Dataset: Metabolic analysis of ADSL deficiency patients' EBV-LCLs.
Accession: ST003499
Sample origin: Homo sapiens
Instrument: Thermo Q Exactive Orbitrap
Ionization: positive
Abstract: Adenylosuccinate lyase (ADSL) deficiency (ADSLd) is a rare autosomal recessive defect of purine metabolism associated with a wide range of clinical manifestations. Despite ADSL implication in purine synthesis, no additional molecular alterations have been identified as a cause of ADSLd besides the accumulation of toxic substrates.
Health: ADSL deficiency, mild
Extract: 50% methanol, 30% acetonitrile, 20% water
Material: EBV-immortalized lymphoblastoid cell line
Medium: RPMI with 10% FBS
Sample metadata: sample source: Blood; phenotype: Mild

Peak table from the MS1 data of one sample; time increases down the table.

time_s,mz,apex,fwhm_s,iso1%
266,85.029,2.7e5,8,-
266,188.201,1.9e5,8,-
266,172.060,1.7e5,28,-
266,167.082,1.7e5,99,-
266,186.124,1.5e5,10,-
266,338.143,1.4e5,14,-
266,222.170,1.2e5,14,-
266,236.113,9.6e4,65,-
267,186.113,3.3e5,22,-
267,251.123,2.6e5,15,-
267,118.121,2.4e5,8,-
267,111.055,1.9e5,123,-
267,115.095,1.4e5,9,-
267,229.141,1.0e5,9,-
267,142.117,9.2e4,19,-
267,283.175,8.3e4,21,-
267,98.071,8.1e4,22,-
267,262.144,7.7e4,18,-
267,155.107,7.4e4,11,-
269,118.098,4.6e5,6,-
269,118.073,4.0e5,6,-
269,204.045,2.4e5,8,-
269,204.099,1.9e5,14,-
269,102.068,1.4e5,23,-
269,174.076,1.2e5,8,-
269,200.201,1.1e5,14,-
269,100.039,1.0e5,49,-
269,214.108,1.0e5,14,-
269,199.180,1.0e5,11,-
269,425.367,9.2e4,20,-
270,167.095,1.2e5,13,-
270,338.160,1.0e5,6,-
271,118.065,1.1e5,13,-
271,170.129,1.0e5,13,-
271,275.258,1.0e5,15,-
272,118.074,4.0e5,13,-
272,118.102,3.2e5,13,-
272,184.064,2.7e5,15,-
272,537.165,1.0e5,18,-
274,118.092,4.8e5,16,-
274,118.052,3.9e5,18,-
274,132.096,3.3e5,8,-
274,235.165,1.1e5,8,-
274,206.046,1.0e5,12,-
275,118.079,3.1e5,8,-
275,118.095,2.6e5,11,-
275,118.069,1.7e5,11,-
275,133.076,9.4e4,20,-
275,314.180,9.0e4,30,-
276,213.123,5.2e5,99,-
276,216.058,4.5e5,20,-
276,139.050,3.3e5,10,-
276,132.117,2.7e5,5,-
276,458.103,2.5e5,19,-
276,120.102,1.8e5,20,-
276,132.088,1.6e5,14,-
276,147.076,1.5e5,6,-
276,256.059,1.4e5,94,-
276,212.127,1.2e5,6,-
276,132.111,1.2e5,9,-
276,174.992,1.1e5,5,-
278,460.099,2.7e5,15,-
278,760.583,1.1e5,20,-
278,182.118,8.8e4,9,-
279,140.068,5.8e5,19,-
279,370.234,5.8e5,15,22
279,137.046,4.7e5,18,-
279,87.100,3.7e5,15,-
279,176.066,2.7e5,18,-
279,282.030,2.1e5,15,-
279,130.123,1.1e5,11,-
280,514.312,1.7e5,14,-
280,176.139,1.4e5,18,-
281,307.044,1.6e5,13,-
281,118.053,1.5e5,11,-
281,174.132,1.4e5,14,-
281,332.096,1.3e5,11,-
281,288.192,1.1e5,19,-
281,329.142,9.1e4,10,-
283,205.082,4.2e5,28,-
283,132.098,4.0e5,13,-
283,118.073,3.4e5,8,-
283,132.086,2.0e5,13,-
283,343.189,1.6e5,19,-
283,280.165,1.6e5,83,-
283,132.062,1.1e5,9,-
283,418.316,8.8e4,8,-
284,291.070,5.1e5,14,-
284,118.099,4.5e5,16,-
284,166.107,2.8e5,23,-
284,212.084,1.8e5,23,-
284,218.102,1.1e5,33,-
284,310.176,7.8e4,28,-
285,115.075,1.4e5,6,-
285,179.128,8.9e4,6,-
285,258.109,7.8e4,23,-
285,149.071,7.5e4,10,-
285,124.076,7.3e4,33,-
286,129.066,2.7e5,48,-
286,269.088,2.3e5,17,-
286,188.055,1.3e5,25,-
286,227.064,1.0e5,23,-
286,187.999,7.5e4,19,-
286,570.457,7.3e4,79,-
288,232.127,1.3e5,71,-
288,151.058,1.1e5,18,-
288,153.091,9.0e4,20,-
290,98.984,3.0e5,32,-
290,211.144,8.6e4,97,-
290,220.118,8.1e4,22,-
290,231.134,7.9e4,13,-
291,104.053,4.0e5,19,-
291,157.061,1.9e5,33,-
291,148.043,1.6e5,18,-
291,222.170,1.2e5,70,-
291,164.092,1.1e5,25,-
291,119.016,9.2e4,19,-
291,194.022,8.9e4,15,-
291,228.084,8.8e4,83,-
291,101.074,8.3e4,18,-
291,221.138,8.2e4,43,-
291,268.104,7.6e4,39,-
294,134.035,1.1e5,17,-
294,124.059,9.4e4,37,-
295,229.141,1.5e5,13,-
295,234.015,1.2e5,18,-
295,135.028,1.0e5,20,-
295,173.080,7.6e4,10,-
295,115.087,7.5e4,13,-
297,102.055,1.5e5,29,-
299,155.054,2.4e5,16,-
299,174.124,8.5e4,16,-
300,242.158,1.4e5,58,-
300,186.222,1.0e5,62,-
300,157.134,7.6e4,8,-
300,453.398,7.4e4,11,-
302,117.139,6.9e5,19,-
302,223.129,3.4e5,19,-
302,146.027,1.0e5,72,-
303,314.160,7.4e4,29,-
305,180.045,1.5e5,92,-
305,212.033,8.9e4,78,-
305,181.122,7.2e4,59,-
307,194.048,2.2e5,30,-
307,239.089,1.4e5,54,-
307,171.120,8.3e4,28,-
307,228.196,7.3e4,8,-
308,138.055,2.2e5,35,-
308,186.076,1.7e5,89,-
308,151.087,8.5e4,66,-
308,228.098,8.1e4,25,-
308,214.117,7.7e4,65,-
309,197.117,1.2e5,66,-
309,320.243,9.4e4,82,-
312,200.173,2.0e5,90,-
312,194.102,1.1e5,21,-
312,171.120,8.3e4,10,-
312,113.071,8.1e4,88,-
313,169.134,8.6e4,10,-
314,240.096,1.4e5,29,-
315,188.071,6.2e5,21,19
315,199.105,2.2e5,14,-
315,218.114,9.0e4,25,-
315,182.081,8.0e4,11,-
317,170.118,4.0e5,24,-
317,252.997,2.5e5,281,-
317,159.092,2.0e5,13,-
317,274.910,1.4e5,56,-
317,182.048,1.2e5,25,-
317,296.051,1.2e5,66,-
317,178.086,1.2e5,33,-
317,358.050,1.1e5,61,-
317,164.067,1.0e5,95,-
317,159.076,1.0e5,66,-
317,130.065,1.0e5,25,-
317,101.068,9.1e4,77,-
317,167.095,8.0e4,48,-
317,192.087,7.6e4,38,-
317,124.082,7.5e4,67,-
318,360.047,1.1e5,33,-
318,432.068,9.2e4,54,-
318,190.957,8.5e4,54,-
322,133.134,8.0e5,18,7
323,171.120,1.1e5,18,-
323,188.958,9.6e4,67,-
323,237.153,9.4e4,23,-
323,187.999,8.6e4,40,-
326,168.946,3.4e5,72,-
326,210.170,1.2e5,68,-
327,127.050,7.5e5,29,-
327,205.118,2.0e5,24,-
327,162.112,1.5e5,68,-
328,112.051,2.1e5,24,-
328,134.081,1.3e5,43,-
328,112.076,9.8e4,58,-
328,107.060,9.0e4,66,-
328,188.027,7.8e4,27,-
328,174.992,7.5e4,54,-
329,226.068,1.4e5,65,-
329,200.201,9.6e4,64,-
329,173.080,7.5e4,19,-
331,204.087,2.1e5,68,-
331,309.204,1.0e5,24,-
331,220.182,9.8e4,53,-
331,140.071,7.8e4,15,-
332,244.093,1.9e5,16,-
332,266.075,1.2e5,15,-
332,262.144,9.3e4,39,-
332,164.930,7.8e4,53,-
333,273.167,2.8e5,6,-
333,215.125,2.7e5,10,-
333,98.984,2.7e5,28,-
333,229.141,1.4e5,16,-
333,254.139,1.3e5,76,-
333,158.118,1.3e5,58,-
333,168.123,1.3e5,58,-
333,235.154,1.2e5,84,-
333,191.081,1.1e5,61,-
333,244.118,9.9e4,77,-
333,546.487,8.8e4,23,-
333,257.136,8.8e4,22,-
333,208.119,8.1e4,52,-
333,117.091,8.0e4,53,-
334,234.918,3.2e5,63,-
334,284.134,1.3e5,29,-
334,296.918,1.0e5,66,-
334,223.169,9.3e4,78,-
334,362.023,9.1e4,48,-
334,275.258,8.7e4,58,-
334,228.196,8.3e4,15,-
336,111.044,9.1e4,109,-
336,217.069,8.5e4,25,-
336,116.107,7.5e4,25,-
337,122.081,4.0e5,211,-
337,134.118,2.5e5,32,-
338,204.134,1.5e5,28,-
338,318.900,1.0e5,39,-
338,430.071,7.9e4,29,-
340,110.071,9.2e4,67,-
340,333.189,7.7e4,78,-
341,165.102,7.7e4,54,-
342,173.092,6.5e5,38,-
342,212.084,1.8e5,48,-
342,269.111,9.0e4,22,-
343,80.131,5.6e5,6,-
345,570.457,8.8e4,71,-
345,168.102,7.9e4,72,-
346,126.055,5.0e5,254,-
346,139.018,3.9e5,218,-
346,99.055,3.5e5,288,-
346,112.087,2.9e5,128,-
346,98.984,2.6e5,9,-
346,434.312,1.4e5,25,-
346,177.055,1.2e5,51,-
346,130.050,1.1e5,33,-
346,190.127,1.1e5,40,-
346,146.165,1.0e5,44,-
346,200.128,9.7e4,78,-
346,224.186,9.6e4,10,-
346,105.954,9.5e4,82,-
346,178.107,8.5e4,28,-
346,273.134,8.2e4,57,-
347,72.081,3.0e5,6,-
348,179.107,8.9e4,64,-
348,158.096,7.7e4,92,-
350,152.057,1.6e5,16,-
350,74.060,7.8e4,86,-
351,98.984,2.6e5,18,-
351,212.128,1.4e5,11,-
351,140.071,1.1e5,10,-
351,202.043,9.3e4,15,-
351,113.035,7.5e4,24,-
352,72.081,5.7e5,5,-
352,126.121,3.1e5,11,-
352,174.039,2.9e5,16,-
352,252.144,1.7e5,70,-
352,212.180,7.9e4,28,-
352,171.120,7.7e4,9,-
354,439.382,1.1e5,18,-
354,412.350,1.0e5,11,-
354,120.091,9.2e4,11,-
354,161.092,9.1e4,78,-
354,172.169,9.0e4,6,-
354,226.180,8.5e4,78,-
354,126.066,8.2e4,13,-
354,302.147,7.9e4,26,-
354,100.039,7.8e4,70,-
355,188.054,6.1e5,18,-
355,194.118,3.7e5,226,-
355,126.131,3.5e5,10,-
355,214.107,9.0e4,28,-
355,211.108,8.9e4,19,-
355,244.191,7.5e4,29,-
356,126.131,5.5e5,20,-
356,203.103,1.7e5,34,-
356,194.122,1.4e5,14,-
356,88.112,1.3e5,144,-
356,434.312,1.3e5,5,-
356,143.118,1.3e5,86,-
356,118.082,1.3e5,16,-
356,288.225,1.2e5,89,-
356,261.144,1.2e5,68,-
356,446.084,1.1e5,10,-
356,212.124,1.1e5,6,-
356,199.127,1.1e5,16,-
356,155.118,1.0e5,11,-
356,131.082,1.0e5,15,-
356,84.057,9.6e4,10,-
356,215.101,9.2e4,16,-
356,118.091,9.1e4,23,-
356,153.091,9.0e4,10,-
357,203.139,6.2e5,23,-
357,126.150,3.5e5,11,-
357,159.113,3.2e5,18,-
357,212.106,2.3e5,78,-
357,244.079,2.0e5,66,-
357,212.063,1.7e5,14,-
357,95.024,1.3e5,21,-
357,381.188,1.2e5,21,-
357,247.129,9.5e4,25,-
357,291.155,7.7e4,16,-
359,166.072,5.9e5,18,-
359,191.111,2.9e5,34,-
359,212.085,2.5e5,34,-
359,118.073,1.0e5,14,-
359,394.189,9.8e4,21,-
359,316.057,8.3e4,18,-
359,423.176,8.2e4,8,-
359,257.074,7.9e4,11,-
359,314.160,7.7e4,9,-
359,126.118,7.7e4,16,-
360,126.176,2.6e5,6,-
360,337.224,1.9e5,20,-
360,225.123,1.2e5,43,-
361,210.093,5.0e5,20,-
361,127.134,4.7e5,19,-
361,126.097,3.0e5,5,-
361,126.128,2.9e5,13,-
361,126.144,2.3e5,16,-
361,356.218,1.8e5,19,-
361,154.086,1.1e5,20,-
361,168.069,9.8e4,47,-
361,520.332,9.5e4,10,-
361,196.097,9.3e4,15,-
361,357.203,8.8e4,16,-
361,227.139,8.5e4,21,-
361,147.055,7.4e4,13,-
362,170.100,5.9e5,16,14
362,103.125,4.9e5,20,-
362,452.137,3.4e5,25,14
362,79.125,2.8e5,19,-
362,220.106,1.4e5,24,-
362,438.305,1.2e5,11,-
362,251.175,1.1e5,25,-
362,199.108,1.0e5,8,-
362,154.134,9.6e4,18,-
362,403.170,9.5e4,8,-
362,382.201,9.3e4,9,-
362,312.180,9.3e4,13,-
364,130.086,5.6e5,28,-
364,224.128,2.5e5,26,-
364,193.095,2.4e5,40,-
364,276.065,2.3e5,16,-
364,760.583,1.3e5,20,-
364,456.131,1.3e5,19,-
364,288.253,1.3e5,11,-
364,212.128,1.3e5,10,-
364,337.177,1.0e5,19,-
364,365.252,9.5e4,16,-
364,204.142,8.9e4,21,-
365,508.347,3.5e5,20,31
365,246.134,1.0e5,29,-
365,366.284,1.0e5,13,-
365,183.102,8.7e4,19,-
365,314.179,7.6e4,21,-
366,126.143,4.1e5,19,-
366,317.211,2.0e5,13,-
366,126.124,1.7e5,6,-
366,126.113,1.1e5,13,-
366,296.150,9.9e4,8,-
366,123.040,9.1e4,9,-
366,252.159,8.3e4,24,-
366,140.069,7.8e4,30,-
367,126.150,3.9e5,8,-
367,215.077,9.2e4,8,-
369,126.099,2.2e5,10,-
369,126.176,2.0e5,11,-
369,101.107,1.7e5,8,-
369,306.181,1.6e5,34,-
369,181.008,1.3e5,14,-
369,128.082,8.3e4,9,-
369,181.122,8.2e4,21,-
369,188.128,8.0e4,10,-
369,611.184,7.7e4,8,-
369,333.189,7.4e4,10,-
370,126.122,4.1e5,9,-
370,98.984,2.2e5,6,-
370,128.143,1.9e5,24,-
370,244.129,1.5e5,14,-
370,215.094,1.3e5,10,-
